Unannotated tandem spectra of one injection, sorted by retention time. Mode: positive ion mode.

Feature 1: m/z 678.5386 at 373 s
301.144 [999]; 247.203 [799]; 291.228 [744]; 356.250 [577]; 365.098 [544]; 173.132 [533]; 247.167 [533]; 345.244 [533]; 401.236 [522]; 219.178 [511]; 314.202 [511]; 367.238 [511]; 658.371 [511]; 543.295 [500]; 307.173 [489]; 334.116 [489]; 339.200 [489]; 406.660 [489]; 295.068 [477]; 363.173 [477]; 391.269 [477]; 215.078 [466]

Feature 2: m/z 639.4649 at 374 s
364.284 [999]; 301.140 [761]; 359.214 [709]; 553.302 [678]; 337.244 [585]; 302.143 [554]; 191.070 [538]; 360.219 [533]; 391.187 [342]; 239.080 [305]; 462.261 [305]; 554.297 [295]; 127.040 [285]; 207.078 [285]; 109.053 [280]; 135.081 [280]; 139.009 [259]; 522.337 [259]; 204.973 [254]; 214.105 [254]; 415.072 [254]; 137.055 [249]

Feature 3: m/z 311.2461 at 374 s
167.067 [999]; 241.069 [963]; 257.105 [945]; 163.162 [908]; 235.138 [872]; 183.143 [854]; 215.122 [854]; 269.195 [854]; 150.027 [835]; 160.062 [835]; 267.158 [835]; 279.240 [835]; 287.096 [835]; 286.012 [799]; 300.188 [799]; 309.170 [799]; 190.139 [781]; 219.213 [781]; 309.287 [781]; 219.175 [763]; 228.236 [745]; 135.125 [727]

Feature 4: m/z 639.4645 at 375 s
364.281 [999]; 359.221 [337]; 301.136 [220]; 239.095 [159]; 361.203 [159]; 553.309 [154]; 365.282 [131]; 150.091 [116]; 363.249 [114]; 192.147 [106]; 225.122 [102]; 179.123 [100]; 388.252 [100]; 636.863 [100]; 134.089 [97]; 192.106 [93]; 199.092 [91]; 243.124 [91]; 364.198 [91]; 636.432 [91]; 637.340 [91]; 163.108 [89]

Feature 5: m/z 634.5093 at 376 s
301.139 [999]; 247.207 [890]; 617.418 [879]; 337.232 [810]; 359.217 [810]; 632.346 [720]; 357.198 [679]; 237.943 [600]; 318.237 [570]; 598.611 [560]; 171.063 [540]; 342.314 [510]; 99.086 [500]; 618.438 [500]; 321.002 [490]; 336.273 [490]; 191.097 [470]; 519.352 [470]; 236.196 [460]; 309.143 [460]; 319.244 [460]; 379.269 [460]

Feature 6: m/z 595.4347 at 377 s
409.205 [999]; 509.273 [968]; 200.098 [937]; 364.278 [905]; 352.982 [843]; 505.172 [843]; 107.049 [812]; 335.193 [812]; 593.383 [812]; 510.270 [796]; 320.265 [780]; 221.121 [765]; 311.097 [765]; 414.180 [765]; 199.114 [718]; 315.173 [718]; 331.270 [718]; 245.156 [687]; 249.051 [687]; 288.149 [687]; 318.239 [687]; 339.217 [687]

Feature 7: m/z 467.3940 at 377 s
464.332 [999]; 465.336 [740]; 225.127 [425]; 222.111 [371]; 194.078 [273]; 446.321 [263]; 110.022 [254]; 178.084 [213]; 292.184 [199]; 208.095 [189]; 296.213 [181]; 134.056 [176]; 162.978 [176]; 195.079 [176]; 390.194 [174]; 210.112 [172]; 349.217 [168]; 293.193 [166]; 212.122 [160]; 223.114 [160]; 209.095 [156]; 264.151 [152]

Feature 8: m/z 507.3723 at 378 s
317.102 [999]; 257.110 [856]; 469.301 [844]; 421.220 [737]; 259.116 [678]; 493.852 [654]; 294.174 [642]; 413.188 [630]; 139.075 [618]; 251.021 [618]; 232.091 [595]; 440.370 [595]; 447.056 [595]; 151.077 [583]; 297.079 [571]; 378.282 [571]; 319.218 [559]; 206.119 [547]; 328.166 [547]; 312.181 [535]; 127.042 [523]; 263.123 [523]

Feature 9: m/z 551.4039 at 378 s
465.248 [999]; 466.246 [857]; 139.073 [552]; 406.713 [492]; 155.064 [462]; 218.081 [462]; 179.093 [432]; 395.259 [432]; 232.091 [410]; 329.158 [410]; 232.037 [402]; 321.244 [388]; 324.133 [380]; 445.270 [380]; 170.092 [373]; 156.096 [365]; 212.140 [365]; 331.166 [365]; 186.082 [343]; 250.104 [343]; 326.223 [343]; 184.103 [335]

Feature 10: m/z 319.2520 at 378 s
257.110 [999]; 240.981 [714]; 137.052 [517]; 148.096 [464]; 265.275 [464]; 181.123 [455]; 233.193 [437]; 262.194 [419]; 266.180 [419]; 203.170 [401]; 205.155 [401]; 260.014 [401]; 121.068 [392]; 168.084 [392]; 258.098 [392]; 301.209 [392]; 107.073 [384]; 195.136 [384]; 273.088 [384]; 162.972 [375]; 237.170 [375]; 243.209 [375]

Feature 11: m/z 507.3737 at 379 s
421.211 [999]; 257.107 [845]; 155.065 [781]; 158.094 [654]; 470.336 [581]; 211.139 [554]; 109.060 [527]; 277.112 [491]; 232.122 [481]; 223.114 [472]; 284.146 [463]; 249.129 [454]; 286.129 [454]; 369.171 [454]; 366.899 [445]; 469.331 [445]; 143.132 [436]; 360.205 [418]; 372.329 [418]; 430.209 [418]; 243.123 [409]; 475.274 [409]

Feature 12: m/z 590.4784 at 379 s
364.281 [999]; 573.402 [657]; 509.269 [526]; 133.051 [508]; 447.246 [500]; 248.216 [491]; 375.214 [491]; 230.116 [447]; 279.176 [447]; 353.210 [438]; 221.050 [430]; 587.421 [430]; 177.117 [421]; 263.174 [421]; 350.217 [421]; 335.261 [412]; 337.248 [403]; 434.351 [395]; 523.360 [395]; 124.118 [377]; 147.116 [377]; 150.091 [377]

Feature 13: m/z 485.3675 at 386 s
483.310 [999]; 359.202 [443]; 482.330 [232]; 381.255 [228]; 209.116 [215]; 468.311 [196]; 291.229 [193]; 284.123 [180]; 453.296 [174]; 360.203 [159]; 383.257 [153]; 467.315 [150]; 423.251 [146]; 210.122 [144]; 353.191 [140]; 330.987 [137]; 369.240 [137]; 265.223 [133]; 469.051 [133]; 465.293 [131]; 395.253 [127]; 473.453 [127]

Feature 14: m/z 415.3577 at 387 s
337.233 [999]; 397.307 [641]; 361.280 [614]; 207.097 [586]; 398.314 [550]; 379.299 [532]; 157.100 [426]; 257.198 [417]; 161.091 [403]; 335.217 [394]; 171.116 [367]; 335.186 [367]; 147.121 [362]; 299.230 [298]; 315.202 [293]; 385.226 [284]; 281.700 [266]; 218.960 [257]; 173.130 [252]; 353.217 [252]; 413.228 [252]; 165.084 [243]

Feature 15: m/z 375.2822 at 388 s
114.088 [999]; 220.935 [999]; 248.121 [922]; 335.214 [791]; 373.193 [791]; 119.084 [703]; 181.056 [681]; 122.027 [648]; 56.989 [604]; 180.131 [582]; 248.154 [582]; 319.239 [582]; 333.156 [582]; 173.135 [571]; 341.174 [527]; 137.057 [505]; 159.107 [494]; 217.922 [494]; 230.124 [483]; 327.233 [483]; 357.168 [483]; 373.232 [483]

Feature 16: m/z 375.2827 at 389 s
114.091 [999]; 373.197 [958]; 373.237 [950]; 248.124 [894]; 359.208 [690]; 353.193 [633]; 356.285 [593]; 230.122 [576]; 340.674 [569]; 298.215 [495]; 207.147 [487]; 84.929 [471]; 275.134 [463]; 339.162 [463]; 245.091 [455]; 250.151 [447]; 349.175 [447]; 273.216 [430]; 295.228 [422]; 297.248 [422]; 357.247 [414]; 235.035 [406]

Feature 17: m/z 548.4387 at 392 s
348.251 [999]; 320.259 [381]; 346.236 [307]; 546.390 [292]; 223.129 [250]; 432.307 [191]; 349.249 [175]; 316.224 [156]; 478.346 [154]; 448.286 [151]; 335.117 [149]; 347.229 [147]; 469.321 [141]; 364.237 [135]; 362.226 [126]; 529.373 [126]; 530.387 [126]; 337.252 [124]; 425.209 [124]; 433.303 [124]; 350.236 [118]; 447.696 [118]

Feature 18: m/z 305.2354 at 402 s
269.234 [999]; 169.014 [981]; 173.051 [981]; 213.127 [981]; 287.234 [981]; 192.139 [891]; 121.062 [874]; 201.167 [856]; 131.084 [838]; 107.965 [820]; 280.275 [820]; 191.180 [803]; 243.135 [803]; 260.146 [785]; 303.227 [785]; 145.060 [767]; 179.075 [767]; 121.103 [749]; 268.131 [749]; 175.141 [731]; 254.244 [731]; 202.164 [713]

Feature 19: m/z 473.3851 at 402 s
169.100 [999]; 216.939 [919]; 441.272 [799]; 471.306 [799]; 332.894 [773]; 443.294 [733]; 161.129 [719]; 329.168 [719]; 283.251 [706]; 293.191 [706]; 173.104 [679]; 332.216 [666]; 436.282 [666]; 471.264 [666]; 155.054 [653]; 294.218 [653]; 214.125 [639]; 133.095 [626]; 311.204 [626]; 345.203 [613]; 457.230 [613]; 344.232 [599]

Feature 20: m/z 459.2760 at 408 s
371.182 [999]; 372.183 [237]; 457.244 [186]; 457.321 [150]; 415.167 [134]; 323.249 [122]; 457.291 [118]; 441.341 [115]; 443.350 [103]; 151.077 [96]; 456.316 [90]; 301.142 [87]; 301.177 [87]; 393.317 [87]; 329.205 [85]; 443.277 [85]; 425.337 [82]; 379.296 [81]; 390.282 [79]; 209.133 [78]; 439.332 [78]; 151.103 [73]

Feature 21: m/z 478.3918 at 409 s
348.212 [999]; 349.216 [509]; 476.350 [210]; 336.253 [135]; 179.090 [128]; 350.219 [128]; 233.142 [124]; 318.228 [119]; 269.094 [110]; 236.127 [105]; 249.139 [104]; 240.078 [102]; 248.163 [95]; 411.213 [95]; 406.324 [91]; 290.182 [88]; 321.148 [88]; 97.065 [86]; 402.178 [86]; 431.160 [86]; 234.109 [85]; 345.918 [85]

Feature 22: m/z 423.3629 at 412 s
363.266 [999]; 157.100 [353]; 364.271 [223]; 405.315 [199]; 179.064 [165]; 387.308 [141]; 379.294 [129]; 183.117 [110]; 309.205 [106]; 195.113 [104]; 107.051 [98]; 163.111 [97]; 175.115 [92]; 381.318 [91]; 161.099 [87]; 297.235 [87]; 113.093 [84]; 310.204 [84]; 171.115 [81]; 135.117 [80]; 285.176 [79]; 211.143 [77]

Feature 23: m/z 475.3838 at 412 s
348.213 [999]; 349.215 [347]; 173.093 [309]; 441.339 [306]; 457.322 [266]; 147.118 [261]; 278.166 [235]; 107.085 [230]; 347.246 [225]; 163.083 [200]; 161.132 [197]; 380.265 [180]; 361.247 [167]; 346.225 [154]; 131.087 [149]; 227.183 [149]; 458.336 [147]; 209.151 [144]; 302.168 [137]; 393.303 [137]; 123.118 [134]; 399.302 [134]

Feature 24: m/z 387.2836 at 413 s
309.201 [999]; 262.177 [661]; 137.058 [305]; 261.207 [244]; 225.093 [234]; 385.298 [226]; 328.231 [219]; 324.330 [194]; 177.955 [190]; 217.097 [190]; 223.138 [190]; 360.225 [190]; 332.162 [183]; 153.055 [180]; 384.270 [180]; 290.200 [176]; 175.139 [172]; 246.176 [172]; 272.211 [172]; 342.944 [172]; 190.138 [169]; 239.043 [169]

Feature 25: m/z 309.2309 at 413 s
153.102 [999]; 220.219 [999]; 161.106 [966]; 265.148 [883]; 289.275 [866]; 217.164 [799]; 183.070 [783]; 157.098 [749]; 307.157 [749]; 265.177 [733]; 253.144 [716]; 175.115 [699]; 188.963 [683]; 195.180 [666]; 218.080 [666]; 195.113 [616]; 202.858 [616]; 189.042 [599]; 149.098 [583]; 225.081 [583]; 273.254 [450]

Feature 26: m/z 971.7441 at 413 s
437.267 [999]; 497.318 [432]; 438.273 [244]; 325.175 [144]; 498.333 [115]; 203.101 [97]; 481.326 [93]; 500.353 [89]; 515.318 [88]; 285.139 [81]; 498.907 [79]; 494.242 [77]; 530.299 [76]; 164.048 [74]; 318.131 [74]; 377.021 [73]; 381.241 [73]; 326.218 [72]; 499.272 [69]; 467.350 [68]; 245.128 [65]; 109.103 [62]

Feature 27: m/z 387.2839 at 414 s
309.201 [999]; 310.207 [244]; 137.057 [218]; 247.134 [114]; 262.176 [112]; 385.291 [111]; 302.224 [97]; 283.208 [92]; 201.076 [90]; 218.123 [90]; 232.200 [90]; 217.082 [89]; 307.179 [89]; 101.002 [85]; 147.078 [82]; 229.090 [80]; 257.080 [80]; 236.126 [78]; 330.184 [77]; 177.088 [75]; 243.138 [75]; 279.216 [75]

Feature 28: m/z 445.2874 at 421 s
443.337 [999]; 391.295 [658]; 443.235 [531]; 442.337 [410]; 427.315 [366]; 392.304 [362]; 151.111 [337]; 409.309 [337]; 426.342 [333]; 442.243 [329]; 173.127 [296]; 171.117 [293]; 189.164 [289]; 278.146 [282]; 379.296 [282]; 399.324 [282]; 208.102 [271]; 315.230 [267]; 325.289 [267]; 397.788 [252]; 410.339 [249]; 227.175 [245]

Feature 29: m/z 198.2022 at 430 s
169.117 [999]; 180.121 [312]; 122.056 [276]; 160.107 [227]; 158.004 [225]; 134.952 [179]; 183.143 [171]; 158.957 [169]; 160.975 [153]; 151.065 [151]; 152.040 [151]; 196.166 [143]; 120.939 [133]; 147.013 [133]; 148.047 [133]; 177.950 [130]; 101.083 [128]; 178.123 [128]; 181.086 [128]; 177.987 [123]; 109.101 [120]; 137.034 [120]

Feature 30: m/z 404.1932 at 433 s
386.145 [999]; 214.044 [374]; 388.139 [363]; 166.067 [351]; 201.033 [316]; 262.162 [274]; 113.032 [248]; 153.063 [229]; 129.019 [220]; 149.134 [201]; 145.103 [196]; 200.031 [185]; 387.146 [178]; 165.059 [161]; 204.079 [150]; 216.039 [150]; 260.149 [150]; 222.117 [143]; 327.204 [143]; 194.096 [133]; 246.142 [133]; 401.277 [133]

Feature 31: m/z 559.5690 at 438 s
280.261 [999]; 263.236 [518]; 281.266 [335]; 245.226 [162]; 179.180 [129]; 109.100 [119]; 212.190 [106]; 198.187 [105]; 139.108 [101]; 184.167 [101]; 224.200 [99]; 163.149 [98]; 165.160 [94]; 147.113 [90]; 481.328 [90]; 183.117 [88]; 158.112 [86]; 246.228 [86]; 224.093 [79]; 279.200 [78]; 97.101 [76]; 165.133 [76]

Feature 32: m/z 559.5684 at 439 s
280.262 [999]; 263.235 [437]; 281.265 [261]; 245.224 [186]; 198.184 [140]; 264.237 [139]; 114.092 [116]; 123.115 [108]; 185.171 [100]; 175.148 [92]; 133.102 [90]; 302.236 [80]; 189.163 [75]; 121.096 [67]; 262.243 [66]; 248.156 [63]; 282.177 [63]; 182.156 [62]; 141.121 [59]; 238.779 [59]; 251.090 [59]; 142.944 [58]

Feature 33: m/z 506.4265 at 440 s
392.311 [999]; 393.317 [347]; 364.249 [98]; 195.085 [95]; 137.056 [90]; 438.313 [88]; 467.349 [88]; 221.168 [87]; 186.919 [70]; 208.099 [70]; 129.073 [67]; 257.194 [67]; 371.208 [65]; 467.302 [64]; 153.023 [62]; 156.074 [62]; 278.150 [60]; 367.269 [60]; 391.302 [59]; 376.055 [58]; 335.232 [57]; 370.886 [57]

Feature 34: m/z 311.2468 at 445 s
309.211 [999]; 293.239 [928]; 155.104 [870]; 275.234 [787]; 272.300 [682]; 149.020 [647]; 128.067 [635]; 175.147 [635]; 179.163 [635]; 140.046 [623]; 179.184 [611]; 234.198 [599]; 256.136 [576]; 147.115 [564]; 291.237 [529]; 169.074 [517]; 221.157 [517]; 183.019 [505]; 185.077 [505]; 217.194 [505]; 269.146 [505]; 277.215 [505]

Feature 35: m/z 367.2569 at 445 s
228.196 [999]; 302.247 [911]; 365.269 [754]; 235.134 [675]; 273.701 [617]; 257.109 [578]; 290.250 [568]; 128.987 [538]; 325.726 [538]; 119.090 [509]; 153.127 [509]; 167.033 [500]; 337.227 [500]; 247.790 [490]; 264.232 [490]; 147.119 [470]; 233.154 [460]; 114.094 [450]; 352.337 [441]; 244.191 [431]; 267.201 [431]; 273.276 [431]

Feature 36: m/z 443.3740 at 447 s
318.207 [999]; 381.311 [782]; 364.212 [754]; 336.221 [697]; 183.115 [641]; 382.789 [565]; 421.238 [556]; 142.996 [528]; 208.108 [509]; 350.191 [509]; 117.066 [500]; 384.345 [500]; 441.226 [481]; 337.241 [471]; 441.750 [471]; 233.187 [452]; 205.201 [443]; 300.744 [443]; 409.348 [443]; 149.131 [434]; 334.203 [434]; 93.066 [424]

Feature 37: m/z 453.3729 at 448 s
235.131 [999]; 319.227 [228]; 451.311 [224]; 312.146 [184]; 320.233 [129]; 263.158 [124]; 450.321 [115]; 279.186 [114]; 408.212 [111]; 407.211 [105]; 299.237 [99]; 284.156 [86]; 407.242 [82]; 405.297 [80]; 266.151 [78]; 391.236 [73]; 236.132 [72]; 318.209 [72]; 252.097 [69]; 251.049 [66]; 393.320 [66]; 406.302 [66]

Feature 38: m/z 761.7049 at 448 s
392.311 [999]; 262.177 [580]; 393.313 [312]; 391.245 [250]; 263.177 [169]; 392.248 [94]; 390.300 [61]; 250.179 [56]; 390.268 [55]; 374.302 [49]; 429.259 [49]; 355.281 [49]; 262.965 [44]; 354.678 [44]; 394.333 [43]; 192.144 [43]; 392.448 [42]; 251.179 [40]; 381.315 [40]

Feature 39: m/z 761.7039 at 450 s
392.312 [999]; 262.178 [517]; 393.315 [359]; 391.245 [218]; 263.181 [163]; 374.301 [118]; 395.252 [109]; 355.279 [108]; 389.269 [95]; 164.074 [85]; 675.404 [82]; 392.247 [79]; 577.221 [75]; 429.261 [74]; 179.132 [68]; 305.240 [68]; 421.074 [68]; 484.333 [68]; 235.118 [67]; 299.203 [66]; 375.309 [66]; 192.148 [62]

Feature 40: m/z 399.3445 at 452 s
105.070 [999]; 397.317 [896]; 379.298 [845]; 396.260 [691]; 280.272 [668]; 283.262 [617]; 381.316 [610]; 235.091 [551]; 334.268 [470]; 323.191 [455]; 302.246 [448]; 151.153 [441]; 365.279 [441]; 251.176 [426]; 182.191 [411]; 259.825 [411]; 327.230 [411]; 397.741 [411]; 330.167 [404]; 168.090 [397]; 118.087 [382]; 273.224 [382]

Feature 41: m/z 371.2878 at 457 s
369.266 [999]; 267.163 [928]; 116.069 [886]; 336.671 [844]; 203.071 [774]; 245.135 [760]; 184.063 [732]; 285.020 [732]; 167.984 [718]; 291.219 [718]; 219.040 [703]; 324.814 [703]; 325.148 [703]; 237.130 [689]; 301.134 [689]; 272.146 [675]; 146.986 [661]; 215.184 [647]; 295.216 [647]; 328.235 [647]; 187.018 [633]; 256.276 [633]

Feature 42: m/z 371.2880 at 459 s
369.234 [999]; 369.262 [816]; 326.200 [731]; 184.144 [658]; 285.184 [658]; 157.083 [633]; 83.042 [621]; 133.099 [621]; 140.891 [621]; 289.234 [609]; 300.074 [609]; 187.058 [597]; 272.135 [585]; 358.264 [572]; 240.072 [560]; 324.316 [560]; 164.959 [548]; 257.188 [536]; 166.080 [524]; 183.135 [524]; 293.216 [524]; 357.215 [524]

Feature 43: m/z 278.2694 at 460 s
263.235 [999]; 245.228 [932]; 105.071 [836]; 231.216 [605]; 153.125 [538]; 195.915 [519]; 247.073 [509]; 147.114 [500]; 168.139 [500]; 179.139 [490]; 149.022 [471]; 174.027 [471]; 97.859 [452]; 230.198 [452]; 246.231 [452]; 123.080 [442]; 137.133 [442]; 276.146 [442]; 276.193 [442]; 185.014 [432]; 244.145 [432]; 189.163 [423]

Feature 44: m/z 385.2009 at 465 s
255.210 [999]; 91.052 [952]; 228.735 [905]; 312.222 [858]; 258.157 [843]; 325.252 [843]; 187.119 [812]; 202.068 [812]; 236.953 [812]; 221.118 [780]; 275.105 [780]; 109.066 [765]; 161.089 [749]; 330.340 [749]; 362.290 [749]; 329.162 [734]; 157.102 [718]; 173.130 [718]; 275.151 [718]; 300.170 [718]; 309.921 [718]; 205.192 [671]

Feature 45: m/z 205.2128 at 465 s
149.133 [999]; 107.086 [686]; 123.113 [593]; 121.105 [534]; 135.117 [508]; 180.980 [500]; 109.080 [440]; 110.106 [406]; 150.135 [389]; 166.050 [389]; 156.027 [372]; 162.976 [372]; 122.102 [364]; 94.071 [347]; 128.978 [347]; 189.160 [347]; 163.145 [330]; 109.098 [229]

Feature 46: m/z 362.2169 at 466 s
285.100 [999]; 267.094 [975]; 360.243 [905]; 171.031 [881]; 266.151 [776]; 161.134 [694]; 286.309 [670]; 182.019 [646]; 248.173 [646]; 152.058 [635]; 306.155 [623]; 191.078 [611]; 277.049 [611]; 181.110 [599]; 236.212 [599]; 100.077 [576]; 273.095 [576]; 291.120 [576]; 314.245 [576]; 153.027 [552]; 167.059 [552]; 324.090 [552]

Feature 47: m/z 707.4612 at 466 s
707.399 [999]

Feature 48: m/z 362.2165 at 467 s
286.310 [999]; 153.020 [839]; 285.102 [802]; 267.089 [787]; 143.051 [729]; 171.033 [612]; 226.951 [510]; 195.102 [459]; 189.045 [415]; 287.114 [415]; 234.155 [408]; 248.114 [408]; 115.072 [394]; 330.676 [386]; 210.766 [379]; 360.295 [379]; 287.316 [357]; 209.094 [350]; 343.276 [350]; 119.103 [343]; 205.207 [343]; 268.099 [343]

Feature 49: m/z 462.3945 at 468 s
379.301 [999]; 264.174 [743]; 264.197 [704]; 294.167 [666]; 299.151 [666]; 177.091 [653]; 416.330 [628]; 439.794 [628]; 385.162 [615]; 98.056 [602]; 147.121 [602]; 351.209 [602]; 372.164 [602]; 369.244 [589]; 180.107 [576]; 228.161 [576]; 236.163 [576]; 248.072 [576]; 255.118 [576]; 332.184 [576]; 156.991 [564]; 229.148 [564]

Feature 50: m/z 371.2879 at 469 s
369.238 [999]; 325.214 [528]; 145.098 [465]; 133.106 [440]; 211.909 [421]; 117.075 [377]; 314.189 [352]; 337.680 [346]; 155.087 [333]; 199.156 [333]; 249.155 [327]; 275.171 [327]; 335.288 [327]; 362.733 [314]; 191.109 [308]; 237.112 [302]; 312.230 [302]; 180.091 [295]; 157.100 [289]; 177.115 [289]; 214.927 [289]; 215.143 [289]

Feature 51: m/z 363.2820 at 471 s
234.158 [999]; 275.160 [408]; 262.187 [148]; 263.159 [146]; 235.162 [121]; 345.242 [119]; 135.080 [112]; 251.161 [102]; 197.131 [83]; 235.133 [83]; 159.117 [79]; 346.237 [74]; 53.076 [73]; 276.167 [70]; 211.061 [69]; 245.157 [68]; 95.002 [61]; 185.079 [61]; 236.165 [61]; 266.166 [60]; 247.172 [58]; 361.235 [58]

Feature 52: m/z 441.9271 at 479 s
301.252 [999]; 301.753 [269]; 302.254 [95]; 366.228 [87]; 170.122 [77]; 304.256 [75]; 158.960 [73]; 253.205 [70]; 303.244 [66]; 338.236 [60]; 423.340 [54]; 233.166 [49]; 398.321 [49]; 423.203 [48]; 400.174 [47]; 319.706 [47]; 252.196 [46]; 271.194 [45]; 339.254 [43]; 387.943 [43]; 179.132 [42]; 188.127 [42]

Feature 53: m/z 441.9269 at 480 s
301.251 [999]; 301.755 [574]; 366.232 [189]; 302.255 [177]; 170.124 [153]; 304.256 [124]; 320.225 [99]; 338.235 [91]; 303.242 [86]; 158.961 [78]; 324.252 [74]; 367.235 [69]; 310.261 [65]; 355.969 [64]; 137.098 [63]; 161.122 [62]; 305.264 [62]; 283.202 [61]; 322.268 [61]; 424.209 [61]; 304.750 [59]; 324.298 [59]

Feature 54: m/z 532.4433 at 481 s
348.251 [999]; 349.256 [287]; 364.247 [143]; 432.307 [140]; 433.311 [100]; 345.223 [89]; 346.231 [87]; 320.256 [84]; 434.321 [84]; 302.244 [80]; 207.134 [78]; 344.222 [78]; 350.259 [69]; 365.254 [48]; 251.163 [47]; 347.237 [47]; 348.375 [42]; 270.326 [41]

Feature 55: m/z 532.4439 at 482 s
348.251 [999]; 349.254 [191]; 432.308 [117]; 207.134 [65]; 346.232 [46]; 320.256 [45]

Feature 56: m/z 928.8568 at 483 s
366.231 [999]; 648.509 [419]; 647.500 [396]; 532.391 [184]; 367.236 [165]; 320.221 [130]; 649.493 [115]; 368.233 [101]; 348.248 [88]; 340.204 [81]; 548.395 [71]; 356.206 [70]; 388.236 [69]; 649.050 [68]; 396.158 [66]; 156.032 [64]; 348.960 [64]; 220.098 [62]; 453.289 [60]; 338.235 [59]; 460.338 [59]; 194.999 [58]

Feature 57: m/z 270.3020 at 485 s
193.083 [999]; 268.263 [999]; 222.129 [892]; 120.050 [845]; 114.088 [830]; 126.957 [830]; 163.144 [830]; 95.085 [799]; 142.164 [784]; 101.081 [677]; 233.151 [677]; 149.188 [630]; 197.903 [615]; 176.972 [600]; 217.121 [600]; 256.264 [600]; 183.113 [584]; 99.078 [569]; 253.176 [569]; 256.101 [553]; 159.118 [523]

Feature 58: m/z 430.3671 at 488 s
206.113 [999]; 207.100 [538]; 351.245 [189]; 318.242 [136]; 352.250 [129]; 396.131 [127]; 228.152 [123]; 322.258 [122]; 324.768 [107]; 266.167 [103]; 194.833 [102]; 210.085 [102]; 419.047 [102]; 319.241 [100]; 141.063 [98]; 323.263 [98]; 173.146 [96]; 302.244 [96]; 427.383 [92]; 153.102 [91]; 152.011 [89]; 176.078 [89]

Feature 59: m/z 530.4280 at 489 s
346.233 [999]; 347.238 [415]; 348.249 [331]; 300.222 [175]; 430.320 [163]; 344.218 [149]; 377.322 [125]; 432.303 [111]; 341.226 [100]; 179.072 [98]; 234.109 [98]; 400.313 [98]; 276.050 [97]; 262.933 [91]; 249.174 [88]; 241.069 [86]; 330.248 [86]; 262.169 [84]; 290.174 [82]; 161.137 [81]; 249.145 [81]; 132.098 [79]

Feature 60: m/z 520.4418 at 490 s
222.108 [999]; 178.080 [763]; 502.384 [756]; 208.092 [742]; 320.221 [722]; 306.204 [715]; 236.122 [569]; 349.253 [569]; 209.096 [562]; 518.326 [555]; 219.099 [541]; 304.221 [534]; 307.203 [534]; 265.165 [493]; 518.371 [493]; 292.188 [472]; 110.020 [451]; 225.130 [444]; 441.888 [423]; 301.752 [402]; 310.245 [402]; 175.108 [396]

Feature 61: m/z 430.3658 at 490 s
206.113 [999]; 351.250 [501]; 266.170 [272]; 304.258 [238]; 207.098 [235]; 320.253 [226]; 347.176 [192]; 352.258 [186]; 369.286 [183]; 316.713 [169]; 415.317 [166]; 351.310 [160]; 184.171 [158]; 427.300 [158]; 389.744 [155]; 155.086 [149]; 248.132 [149]; 359.915 [149]; 234.131 [143]; 299.255 [143]; 351.153 [143]; 98.100 [140]

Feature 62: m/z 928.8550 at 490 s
366.229 [999]; 647.503 [472]; 320.226 [275]; 648.506 [246]; 367.235 [239]; 649.505 [162]; 384.237 [125]; 648.034 [101]; 338.236 [87]; 339.239 [74]; 582.525 [61]; 303.244 [52]; 441.901 [52]; 357.232 [51]; 507.870 [51]; 226.951 [48]; 158.965 [47]; 650.512 [47]; 213.145 [45]; 261.123 [45]; 356.241 [45]; 750.880 [44]

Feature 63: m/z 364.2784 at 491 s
347.273 [999]; 282.276 [674]; 348.274 [559]; 320.224 [474]; 315.740 [450]; 338.238 [437]; 324.742 [431]; 283.282 [418]; 265.252 [344]; 151.107 [298]; 316.243 [266]; 301.257 [253]; 362.287 [250]; 364.275 [242]; 193.107 [232]; 284.287 [205]; 233.114 [195]; 304.261 [195]; 250.168 [189]; 249.159 [186]; 318.211 [184]; 347.307 [184]

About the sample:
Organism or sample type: Cyanobacteria
Acquired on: maXis
Study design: A library of chromatographic fractions from cyanobacteria collections was profiled by LC-MS/MS for molecular networking and natural product discovery. Runs are plate-well fractions plus DMSO and solvent blanks; no treatment comparison is designed.
Preparation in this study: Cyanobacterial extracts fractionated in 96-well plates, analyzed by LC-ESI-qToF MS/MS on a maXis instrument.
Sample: method: LC-ESI-qToF MS/MS, maXis
Study: Cyanobacteria
